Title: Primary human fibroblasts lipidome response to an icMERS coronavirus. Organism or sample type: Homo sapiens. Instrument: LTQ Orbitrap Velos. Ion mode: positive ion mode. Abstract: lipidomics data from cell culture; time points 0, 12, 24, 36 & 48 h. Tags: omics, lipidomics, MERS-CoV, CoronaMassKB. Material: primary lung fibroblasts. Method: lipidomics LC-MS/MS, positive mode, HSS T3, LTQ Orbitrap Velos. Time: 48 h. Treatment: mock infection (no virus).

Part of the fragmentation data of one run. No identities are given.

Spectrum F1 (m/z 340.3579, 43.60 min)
95.074 10 / 110.146 12 / 122.164 10 / 125.030 9 / 135.084 12 / 136.175 11 / 138.087 14 / 138.952 16 /
190.157 10 / 208.144 11 / 209.175 19 / 220.220 7 / 247.243 8 / 250.280 9 / 263.280 8 / 280.216 14 /
293.021 9 / 295.064 18 / 299.029 17 / 304.366 21 / 322.380 100 / 323.364 65

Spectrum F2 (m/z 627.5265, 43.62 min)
158.996 2 / 265.115 2 / 269.314 4 / 270.259 5 / 271.267 3 / 339.285 50 / 340.313 100 / 341.296 60 /
345.391 3 / 395.392 2 / 469.168 2 / 569.235 3 / 608.887 3 / 609.553 7

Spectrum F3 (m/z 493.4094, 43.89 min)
433.450 2 / 437.307 2 / 446.841 3 / 448.442 100 / 457.456 2 / 476.654 2

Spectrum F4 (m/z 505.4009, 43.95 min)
123.074 5 / 239.183 5 / 253.140 8 / 275.150 5 / 293.256 6 / 311.252 8 / 365.132 6 / 370.660 10 /
379.294 8 / 387.341 5 / 389.458 11 / 413.195 6 / 417.391 10 / 444.683 11 / 445.385 15 / 447.399 17 /
460.499 9 / 469.525 11 / 486.730 8 / 487.544 100 / 488.454 24 / 489.263 6

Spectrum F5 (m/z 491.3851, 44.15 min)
123.033 7 / 153.143 3 / 163.053 3 / 215.024 5 / 251.258 5 / 270.294 4 / 284.160 4 / 370.850 6 /
375.355 4 / 393.412 4 / 403.341 14 / 417.739 4 / 419.459 3 / 421.302 5 / 429.447 3 / 431.407 22 /
433.284 11 / 435.144 5 / 446.371 25 / 455.493 5 / 473.504 100 / 474.365 16

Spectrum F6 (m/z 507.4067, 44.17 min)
132.120 4 / 181.973 3 / 203.071 6 / 243.002 4 / 244.093 5 / 253.115 5 / 271.289 4 / 313.389 8 /
393.404 3 / 407.317 4 / 409.413 4 / 447.429 11 / 448.482 6 / 451.336 8 / 462.444 5 / 472.498 3 /
475.538 5 / 489.463 100 / 490.444 24 / 495.378 6 / 496.179 4 / 499.089 4

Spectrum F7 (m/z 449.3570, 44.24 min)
83.088 5 / 85.072 39 / 86.048 20 / 99.104 21 / 109.091 3 / 123.157 4 / 141.057 86 / 142.062 76 /
143.114 20 / 149.058 4 / 151.080 4 / 167.055 10 / 169.051 3 / 290.210 50 / 291.145 54 / 305.323 4 /
307.283 19 / 308.239 85 / 309.223 100 / 391.482 6 / 431.507 55 / 432.479 4

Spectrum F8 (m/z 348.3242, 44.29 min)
84.104 13 / 86.110 16 / 106.108 47 / 138.065 12 / 148.898 27 / 168.122 31 / 185.119 13 / 193.175 41 /
203.229 81 / 209.204 25 / 210.225 22 / 217.088 47 / 220.108 16 / 242.200 22 / 285.244 16 / 292.254 15 /
295.166 19 / 306.207 29 / 325.987 16 / 331.365 100 / 336.188 17 / 340.418 46

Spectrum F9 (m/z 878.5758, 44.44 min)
184.101 21 / 286.959 100 / 333.222 26 / 435.179 21 / 553.323 23 / 597.386 38 / 618.852 20 / 623.464 19 /
693.786 31 / 698.587 46 / 732.550 34 / 734.896 20 / 758.622 22 / 762.712 20 / 767.465 30 / 791.696 76 /
792.617 25 / 819.630 54 / 826.601 58 / 847.226 45 / 860.649 18 / 861.752 49

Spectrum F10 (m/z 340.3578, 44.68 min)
95.023 5 / 136.182 10 / 170.122 3 / 197.939 5 / 199.215 4 / 242.245 6 / 248.254 9 / 255.273 4 /
266.312 15 / 267.320 4 / 270.288 9 / 274.217 4 / 280.247 13 / 281.336 4 / 284.289 7 / 285.226 5 /
286.231 5 / 294.312 5 / 303.281 6 / 305.359 5 / 322.317 100 / 323.388 20

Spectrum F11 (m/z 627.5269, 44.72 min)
160.098 2 / 242.255 3 / 269.269 7 / 270.280 5 / 271.274 5 / 298.254 3 / 311.323 2 / 338.367 3 /
340.324 100 / 341.417 74 / 345.393 3 / 364.173 2 / 393.922 3 / 469.505 8 / 543.438 2 / 567.683 4 /
569.647 5 / 583.534 3 / 592.824 2 / 609.587 10 / 611.667 5 / 619.876 4

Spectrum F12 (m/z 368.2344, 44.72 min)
256.106 2 / 297.149 5 / 311.165 2 / 312.172 12 / 340.236 5 / 353.212 97 / 368.235 100

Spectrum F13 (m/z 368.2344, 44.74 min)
106.073 4 / 132.103 4 / 238.270 2 / 241.203 2 / 255.166 4 / 256.221 5 / 280.279 3 / 284.317 2 /
298.266 2 / 311.275 16 / 312.201 100 / 313.188 4 / 327.204 4 / 332.670 2 / 333.382 2 / 340.299 13 /
350.339 26 / 351.237 5 / 353.240 82 / 354.309 16

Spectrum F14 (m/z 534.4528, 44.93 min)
179.047 5 / 185.074 6 / 199.231 14 / 217.960 8 / 267.142 6 / 349.340 5 / 373.427 6 / 380.361 5 /
394.478 11 / 400.276 5 / 447.447 27 / 450.514 5 / 457.360 6 / 471.719 6 / 474.526 5 / 488.504 5 /
499.479 6 / 506.672 10 / 516.540 100 / 517.463 67 / 525.595 7 / 526.373 5

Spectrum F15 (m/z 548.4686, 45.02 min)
219.221 12 / 237.243 36 / 243.113 12 / 285.203 25 / 299.269 12 / 341.417 16 / 348.404 23 / 418.340 10 /
447.393 12 / 462.954 23 / 471.144 18 / 485.461 11 / 488.395 46 / 489.313 33 / 502.792 16 / 504.398 10 /
507.469 10 / 529.864 15 / 530.549 67 / 531.532 100 / 539.868 57 / 540.886 13

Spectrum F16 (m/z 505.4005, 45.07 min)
133.106 6 / 149.138 4 / 171.024 3 / 183.093 7 / 193.121 4 / 209.242 3 / 287.326 3 / 318.354 15 /
376.753 3 / 381.342 8 / 415.443 3 / 417.277 14 / 421.417 7 / 445.515 12 / 447.416 9 / 448.413 3 /
449.271 3 / 459.129 15 / 460.005 24 / 487.469 100 / 489.049 3 / 496.950 23

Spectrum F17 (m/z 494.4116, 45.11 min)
92.110 13 / 114.945 16 / 200.146 15 / 209.957 18 / 232.993 15 / 233.744 15 / 250.815 15 / 270.240 17 /
420.783 15 / 439.204 100 / 465.946 16

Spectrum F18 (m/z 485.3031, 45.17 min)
144.857 7 / 191.113 7 / 240.269 8 / 245.303 7 / 291.300 22 / 295.176 6 / 311.285 7 / 321.286 7 /
368.437 8 / 397.262 7 / 425.377 9 / 426.146 11 / 429.269 13 / 435.739 7 / 441.318 6 / 449.284 18 /
450.304 7 / 458.897 9 / 466.470 22 / 467.561 100 / 468.429 37 / 476.474 11

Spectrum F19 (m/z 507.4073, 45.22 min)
197.153 12 / 224.040 13 / 225.147 30 / 241.132 15 / 253.113 32 / 271.112 12 / 307.297 17 / 309.348 24 /
349.129 17 / 389.827 16 / 409.461 25 / 425.391 18 / 440.394 21 / 447.515 41 / 448.493 100 / 461.912 29 /
471.564 22 / 477.391 36 / 488.997 42 / 490.538 72 / 492.584 13 / 495.523 14

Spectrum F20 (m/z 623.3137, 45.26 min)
249.187 5 / 267.223 59 / 321.979 30 / 371.109 3 / 604.873 7 / 606.235 100

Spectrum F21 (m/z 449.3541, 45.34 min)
83.014 3 / 85.050 35 / 86.043 17 / 99.045 30 / 100.072 13 / 101.138 2 / 141.040 100 / 142.060 80 /
143.065 17 / 148.957 5 / 150.034 3 / 150.996 2 / 289.221 36 / 290.175 87 / 291.157 84 / 307.158 9 /
308.175 36 / 309.183 44 / 391.484 3 / 431.450 13

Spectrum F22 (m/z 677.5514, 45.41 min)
125.000 5 / 184.074 100 / 185.077 29 / 186.078 13

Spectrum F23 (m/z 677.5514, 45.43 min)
184.040 100 / 185.015 36 / 186.014 18 / 659.580 19

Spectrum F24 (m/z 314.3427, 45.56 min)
166.111 3 / 187.152 2 / 240.219 3 / 254.275 4 / 269.209 2 / 272.230 4 / 279.056 2 / 296.326 100 /
297.333 17

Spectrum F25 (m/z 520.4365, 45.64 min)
264.226 88 / 283.354 8 / 322.332 3 / 354.305 5 / 363.233 4 / 378.376 4 / 383.324 3 / 399.386 4 /
414.334 3 / 439.334 4 / 447.452 62 / 460.498 8 / 461.321 5 / 462.347 6 / 469.357 3 / 475.458 9 /
476.416 4 / 484.659 9 / 485.579 3 / 491.851 6 / 502.584 42 / 503.493 100

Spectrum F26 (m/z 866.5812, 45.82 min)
287.067 8 / 463.391 16 / 465.371 14 / 469.421 8 / 511.314 37 / 586.435 8 / 648.451 15 / 681.759 17 /
683.794 20 / 736.717 20 / 749.620 14 / 779.704 14 / 789.706 8 / 806.353 9 / 807.735 100 / 822.036 10 /
824.032 14 / 830.808 9 / 832.797 52 / 848.717 100 / 849.717 13 / 866.581 17

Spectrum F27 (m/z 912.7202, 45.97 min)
321.302 8 / 344.205 8 / 562.350 9 / 608.414 15 / 609.024 26 / 628.194 19 / 630.622 16 / 651.615 34 /
652.567 100 / 697.806 9 / 698.799 12 / 737.610 8 / 750.572 26 / 770.609 14 / 793.541 12 / 809.448 14 /
810.731 11 / 818.761 11 / 827.626 23 / 838.723 8 / 894.538 68 / 895.339 23

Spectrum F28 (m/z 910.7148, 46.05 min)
282.982 50 / 284.058 11 / 604.747 2 / 621.519 3 / 625.575 2 / 626.492 3 / 627.823 12 / 628.755 18 /
629.737 4 / 648.718 8 / 649.683 26 / 650.729 100 / 651.730 29 / 669.716 3 / 741.693 2 / 756.735 3 /
769.555 3 / 824.426 6 / 826.673 5 / 850.734 4 / 852.764 5 / 892.776 5

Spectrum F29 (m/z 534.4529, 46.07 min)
125.141 4 / 256.064 3 / 265.182 4 / 278.311 4 / 310.043 5 / 444.463 7 / 447.462 32 / 449.158 4 /
458.327 8 / 459.559 3 / 471.516 9 / 474.454 11 / 475.240 8 / 476.044 6 / 479.359 8 / 489.528 12 /
490.583 3 / 499.489 14 / 516.546 100 / 517.486 80 / 525.697 32 / 526.439 10

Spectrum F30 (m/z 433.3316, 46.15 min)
85.005 33 / 99.052 13 / 127.027 56 / 140.999 71 / 148.972 56 / 167.121 4 / 269.080 3 / 275.094 99 /
287.244 3 / 289.105 100 / 293.226 26 / 307.177 26 / 320.989 22 / 322.975 11 / 375.418 4 / 377.186 4 /
383.451 3 / 389.346 4 / 397.436 3 / 415.437 32 / 416.409 14 / 425.307 7

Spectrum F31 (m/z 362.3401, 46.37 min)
111.020 11 / 133.133 33 / 152.173 18 / 180.172 13 / 194.081 8 / 203.124 8 / 223.154 12 / 231.122 10 /
237.221 7 / 250.114 31 / 251.270 5 / 265.738 3 / 273.195 13 / 276.235 4 / 303.353 10 / 304.270 20 /
305.264 15 / 306.314 15 / 307.244 12 / 334.360 5 / 344.315 100 / 345.372 48

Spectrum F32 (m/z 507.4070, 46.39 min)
139.045 5 / 209.214 4 / 243.002 4 / 267.255 5 / 271.051 15 / 283.253 4 / 292.192 4 / 389.278 4 /
405.404 5 / 407.491 4 / 447.368 9 / 448.426 12 / 449.344 3 / 451.245 9 / 456.315 6 / 462.384 38 /
473.319 3 / 477.505 5 / 488.379 5 / 489.516 100 / 490.495 9 / 491.116 4

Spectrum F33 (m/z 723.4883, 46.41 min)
184.096 13 / 364.342 6 / 365.349 7 / 467.436 4 / 480.402 5 / 537.293 4 / 538.599 27 / 541.485 9 /
566.342 4 / 583.444 4 / 599.628 16 / 618.694 4 / 625.599 16 / 635.365 3 / 663.619 8 / 664.695 34 /
665.477 100 / 677.809 3 / 678.670 3 / 704.922 7 / 705.721 15 / 706.613 13

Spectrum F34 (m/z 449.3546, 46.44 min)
85.063 30 / 86.031 12 / 99.025 20 / 100.051 10 / 141.058 77 / 142.064 58 / 143.051 12 / 148.994 5 /
149.968 4 / 151.042 2 / 289.085 37 / 290.161 98 / 291.159 100 / 307.259 5 / 308.228 19 / 309.223 21 /
389.413 2 / 431.351 13

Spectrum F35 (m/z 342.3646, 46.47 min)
101.929 2 / 282.302 100 / 324.317 2

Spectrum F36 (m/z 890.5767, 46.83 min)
287.151 26 / 583.909 14 / 585.571 30 / 629.691 34 / 697.625 14 / 705.925 21 / 707.706 14 / 723.714 22 /
730.676 16 / 792.697 25 / 802.599 19 / 803.771 74 / 806.767 15 / 813.373 19 / 816.667 24 / 827.709 34 /
831.555 100 / 832.628 36 / 834.629 17 / 860.713 15 / 871.710 29 / 872.804 65

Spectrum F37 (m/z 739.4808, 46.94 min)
184.074 3 / 265.300 9 / 285.169 3 / 361.671 3 / 401.389 5 / 457.520 3 / 501.531 3 / 503.406 16 /
529.710 4 / 556.647 8 / 596.744 4 / 597.624 6 / 598.660 12 / 603.725 11 / 615.288 4 / 615.905 4 /
641.603 4 / 676.389 4 / 680.505 100 / 681.745 4 / 694.544 4 / 721.683 5

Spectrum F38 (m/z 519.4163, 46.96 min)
267.150 8 / 313.362 8 / 319.335 7 / 327.304 7 / 379.336 9 / 407.229 8 / 415.267 7 / 435.420 9 /
445.521 13 / 451.537 8 / 459.517 18 / 461.393 13 / 462.802 20 / 463.442 100 / 473.393 13 / 477.566 9 /
489.553 7 / 500.828 10 / 502.568 25 / 503.489 10 / 510.479 9 / 513.442 10

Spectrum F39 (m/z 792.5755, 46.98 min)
184.030 24 / 311.227 4 / 322.314 4 / 385.317 18 / 403.341 5 / 435.216 4 / 437.417 6 / 479.387 4 /
511.326 4 / 605.742 11 / 606.592 18 / 607.676 100 / 651.536 32 / 705.550 84 / 706.651 10 / 721.469 5 /
732.461 7 / 734.632 5 / 748.833 5 / 756.661 4 / 774.504 11 / 775.492 12

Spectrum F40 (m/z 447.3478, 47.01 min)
85.088 18 / 99.059 14 / 141.081 64 / 148.979 7 / 289.095 100 / 307.195 18

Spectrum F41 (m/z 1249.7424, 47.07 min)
730.388 4 / 884.735 100 / 885.729 9 / 1046.776 71 / 1047.794 6

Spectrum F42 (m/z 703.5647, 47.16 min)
184.014 100 / 185.010 29 / 186.004 10 / 685.679 12

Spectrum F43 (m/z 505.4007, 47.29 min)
121.149 6 / 176.982 7 / 225.158 5 / 249.238 5 / 266.239 6 / 281.094 7 / 293.293 4 / 301.272 8 /
361.238 4 / 365.391 7 / 389.353 6 / 432.832 6 / 439.527 5 / 443.756 5 / 445.397 6 / 449.352 5 /
459.280 6 / 463.494 4 / 487.466 100 / 488.485 9 / 489.425 10 / 497.324 29

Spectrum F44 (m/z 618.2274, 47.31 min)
295.240 8 / 308.346 12 / 311.153 9 / 372.279 10 / 396.482 7 / 431.365 12 / 434.956 13 / 463.246 7 /
477.669 8 / 501.514 8 / 527.678 9 / 532.369 7 / 557.412 14 / 559.513 25 / 560.468 16 / 582.549 11 /
585.633 16 / 589.445 12 / 599.548 100 / 600.585 92 / 601.551 15 / 611.001 22

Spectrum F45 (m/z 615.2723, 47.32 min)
221.277 2 / 239.200 31 / 240.219 10 / 241.229 13 / 340.044 7 / 341.140 6 / 342.048 16 / 596.423 5 /
597.568 34 / 598.333 100

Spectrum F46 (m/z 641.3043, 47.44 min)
283.337 13 / 353.406 32 / 354.335 18 / 355.361 19 / 406.247 9 / 419.499 10 / 469.563 11 / 495.508 30 /
500.675 27 / 513.032 8 / 517.542 100 / 518.843 12 / 535.806 14 / 557.577 23 / 583.518 26 / 585.565 22 /
586.210 10 / 596.661 32 / 600.796 18 / 622.651 14 / 623.554 51 / 624.666 30

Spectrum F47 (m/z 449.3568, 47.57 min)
86.072 10 / 99.066 11 / 100.054 8 / 141.090 54 / 142.090 42 / 143.126 13 / 149.012 10 / 149.990 8 /
151.116 8 / 288.310 7 / 289.232 30 / 290.207 74 / 291.204 100 / 307.270 7 / 308.332 15 / 309.236 14 /
347.430 2 / 430.148 28 / 431.475 34 / 432.353 3

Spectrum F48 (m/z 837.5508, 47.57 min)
97.103 6 / 146.983 11 / 184.074 75 / 190.005 5 / 357.033 6 / 380.332 6 / 404.789 6 / 535.278 6 /
601.537 6 / 652.539 25 / 654.615 100 / 690.430 6 / 706.051 6 / 738.705 6 / 778.611 38 / 820.602 5

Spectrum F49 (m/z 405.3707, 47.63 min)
113.118 2 / 221.251 3 / 251.216 5 / 289.167 3 / 293.295 100 / 294.285 8 / 307.289 4 / 321.362 4 /
349.247 3 / 361.218 2 / 363.352 3 / 388.376 3 / 394.415 2

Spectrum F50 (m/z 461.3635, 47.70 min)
83.054 11 / 85.062 46 / 99.031 50 / 113.058 3 / 141.026 90 / 148.989 10 / 155.049 60 / 166.977 5 /
289.079 100 / 303.067 73 / 307.161 66 / 321.149 58 / 443.414 3

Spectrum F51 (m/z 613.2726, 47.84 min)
239.215 50 / 327.350 5 / 340.019 26 / 341.398 7 / 357.208 2 / 358.071 3 / 539.623 4 / 555.581 6 /
569.846 3 / 594.161 7 / 595.715 45 / 596.333 100

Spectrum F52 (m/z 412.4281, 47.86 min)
100.097 5 / 123.123 5 / 125.093 7 / 126.118 5 / 189.058 6 / 256.156 5 / 282.272 5 / 285.267 5 /
301.119 81 / 301.945 7 / 311.385 7 / 315.301 19 / 325.266 6 / 326.355 5 / 362.274 5 / 367.431 8 /
370.419 7 / 377.467 64 / 378.350 5 / 395.474 100 / 396.375 5 / 403.939 5

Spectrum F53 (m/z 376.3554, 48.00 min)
125.069 14 / 138.141 18 / 195.169 13 / 203.092 13 / 208.975 15 / 287.171 23 / 288.171 13 / 292.355 13 /
293.348 19 / 301.281 14 / 304.310 32 / 317.133 33 / 318.367 25 / 319.109 12 / 320.392 14 / 329.818 12 /
334.923 40 / 340.388 22 / 341.294 31 / 354.098 17 / 358.423 100 / 367.886 21

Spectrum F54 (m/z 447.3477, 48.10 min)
85.047 16 / 99.061 14 / 141.062 65 / 148.957 15 / 287.998 2 / 289.129 100 / 307.193 26

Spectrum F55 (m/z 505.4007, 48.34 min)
130.175 5 / 211.237 4 / 261.231 5 / 307.276 4 / 319.331 6 / 374.200 4 / 385.126 5 / 393.372 8 /
403.261 6 / 417.294 6 / 429.130 7 / 430.401 4 / 445.518 14 / 447.419 22 / 449.249 71 / 459.474 12 /
460.515 9 / 469.520 23 / 474.534 5 / 487.443 100 / 488.389 20 / 497.014 18

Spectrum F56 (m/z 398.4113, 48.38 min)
135.163 4 / 155.018 12 / 156.113 7 / 199.126 8 / 200.206 7 / 225.113 5 / 255.151 5 / 268.153 4 /
296.345 6 / 298.207 6 / 299.177 100 / 300.247 5 / 338.411 10 / 339.348 6 / 340.191 7 / 345.723 4 /
352.408 6 / 356.325 6 / 366.404 7 / 371.433 6 / 380.370 51 / 381.317 31

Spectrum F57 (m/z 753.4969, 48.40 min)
184.083 100 / 185.100 18 / 287.305 13 / 303.672 9 / 539.365 14 / 570.571 17 / 612.747 20 / 639.137 13 /
640.536 11 / 647.521 17 / 655.802 14 / 656.955 10 / 666.384 10 / 677.652 11 / 680.687 16 / 693.573 33 /
694.541 65 / 695.680 12 / 706.604 65 / 717.762 21 / 735.890 42 / 744.212 14

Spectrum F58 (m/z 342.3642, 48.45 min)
112.947 6 / 128.037 13 / 137.132 9 / 188.224 21 / 200.024 9 / 208.153 24 / 223.283 8 / 228.160 19 /
230.263 25 / 240.302 21 / 242.227 27 / 267.173 17 / 268.272 13 / 283.193 10 / 283.830 23 / 285.332 23 /
298.266 17 / 310.195 9 / 324.374 100 / 325.334 60 / 326.068 14

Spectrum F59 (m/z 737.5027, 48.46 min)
123.117 10 / 184.074 100 / 185.077 14 / 198.150 8 / 206.159 4 / 257.012 4 / 340.322 20 / 362.907 4 /
552.509 21 / 596.475 21 / 650.359 5 / 718.152 4

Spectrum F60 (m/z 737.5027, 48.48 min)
184.035 13 / 185.095 2 / 551.612 8 / 552.602 100 / 595.581 5 / 596.577 51 / 625.086 3 / 639.559 5 /
661.770 2 / 662.624 3 / 679.648 11 / 719.724 3

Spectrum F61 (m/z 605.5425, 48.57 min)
135.013 11 / 136.131 7 / 149.146 11 / 150.108 13 / 151.172 8 / 164.147 5 / 247.193 20 / 248.206 26 /
249.263 9 / 265.227 100 / 266.203 99 / 267.264 46 / 321.372 19 / 322.393 23 / 323.300 12 / 369.300 5 /
493.381 7 / 530.562 13 / 531.568 22 / 549.451 18 / 587.568 22 / 588.534 7

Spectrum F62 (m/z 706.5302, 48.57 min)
125.000 2 / 184.074 100 / 185.077 23 / 186.078 10

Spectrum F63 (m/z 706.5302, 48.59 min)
183.961 100 / 184.975 27 / 185.967 10
